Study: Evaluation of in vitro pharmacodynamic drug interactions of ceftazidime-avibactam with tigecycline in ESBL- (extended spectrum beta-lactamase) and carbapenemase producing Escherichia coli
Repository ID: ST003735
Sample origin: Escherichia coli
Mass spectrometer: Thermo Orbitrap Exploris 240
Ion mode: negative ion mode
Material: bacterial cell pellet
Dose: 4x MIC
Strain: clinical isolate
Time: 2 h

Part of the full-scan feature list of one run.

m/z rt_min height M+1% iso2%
86.000 18.81 1.2e5 - -
136.863 18.81 8.2e4 - -
167.837 18.83 8.0e5 - -
196.853 18.83 1.0e5 - -
688.492 18.83 8.2e4 - -
237.953 18.84 1.2e5 - -
107.036 18.87 8.9e5 - -
91.030 18.87 8.4e5 - -
145.052 18.87 6.3e5 - -
107.045 18.87 4.7e5 - -
118.041 18.87 3.1e5 - -
198.079 18.87 2.0e5 - -
138.067 18.87 1.9e5 - -
116.026 18.87 1.3e5 - -
210.079 18.87 1.3e5 - -
184.063 18.87 1.2e5 - -
90.010 18.87 1.2e5 - -
96.057 18.87 1.2e5 - -
202.074 18.87 1.1e5 - -
214.074 18.87 8.4e4 - -
160.052 18.87 8.3e4 - -
158.047 18.87 8.1e4 - -
106.039 18.87 7.4e4 - -
61.018 18.88 2.0e6 - -
216.854 18.89 1.2e5 - -
61.018 18.92 2.2e6 - -
186.079 18.93 3.3e5 - -
225.090 18.93 1.5e5 - -
183.068 18.93 1.2e5 - -
212.094 18.93 1.2e5 - -
237.090 18.93 1.0e5 - -
216.089 18.93 1.0e5 - -
196.063 18.93 8.3e4 - -
169.052 18.93 7.5e4 - -
66.010 18.94 1.4e5 - -
136.863 18.94 7.9e4 - -
116.929 18.98 1.0e6 - -
167.837 18.98 8.0e5 - -
61.018 18.99 2.0e6 - -
136.863 19.00 9.1e4 - -
83.025 19.01 1.3e6 - -
65.015 19.01 1.1e6 - -
61.018 19.03 2.0e6 - -
131.037 19.03 1.4e5 - -
61.018 19.06 2.0e6 - -
90.010 19.08 1.2e5 - -
109.041 19.10 1.1e6 - -
107.036 19.10 8.5e5 - -
145.052 19.10 7.8e5 5 -
132.057 19.10 5.8e5 7 9
120.057 19.10 3.8e5 - -
118.041 19.10 3.3e5 - -
133.052 19.10 3.3e5 - -
131.037 19.10 3.2e5 - -
148.052 19.10 2.9e5 - -
134.036 19.10 2.4e5 - -
136.052 19.10 2.3e5 - -
147.068 19.10 2.3e5 - -
150.067 19.10 2.0e5 - -
96.057 19.10 1.5e5 - -
107.025 19.10 1.5e5 - -
146.073 19.10 1.1e5 - -
104.026 19.10 1.1e5 - -
83.025 19.11 2.0e6 - -
65.015 19.11 1.8e6 - -
130.041 19.11 4.1e5 - -
94.981 19.11 3.8e5 - -
65.999 19.11 2.4e5 - -
105.046 19.11 2.4e5 - -
122.036 19.11 1.9e5 - -
138.067 19.11 1.6e5 - -
144.057 19.11 1.5e5 - -
134.073 19.11 1.3e5 - -
149.047 19.11 1.1e5 - -
155.002 19.14 9.2e5 - -
119.017 19.14 3.4e5 - -
116.929 19.15 9.7e5 - -
136.863 19.15 9.5e4 - -
107.036 19.20 1.0e6 - -
61.018 19.21 2.2e6 - -
171.068 19.21 6.6e5 - -
225.090 19.21 2.6e5 14 -
213.090 19.21 2.4e5 - -
183.068 19.21 1.9e5 14 -
185.084 19.21 1.9e5 - -
212.094 19.21 1.8e5 - -
210.079 19.21 1.7e5 11 -
237.090 19.21 1.5e5 - -
239.105 19.21 1.3e5 - -
227.105 19.21 1.1e5 - -
196.063 19.21 1.0e5 - -
252.100 19.21 9.6e4 - -
191.094 19.21 9.3e4 - -
211.074 19.21 8.3e4 - -
251.105 19.21 8.2e4 - -
204.089 19.21 8.0e4 - -
266.116 19.21 7.9e4 - -
223.074 19.21 7.4e4 - -
214.110 19.21 7.2e4 - -
109.041 19.23 1.1e6 - -
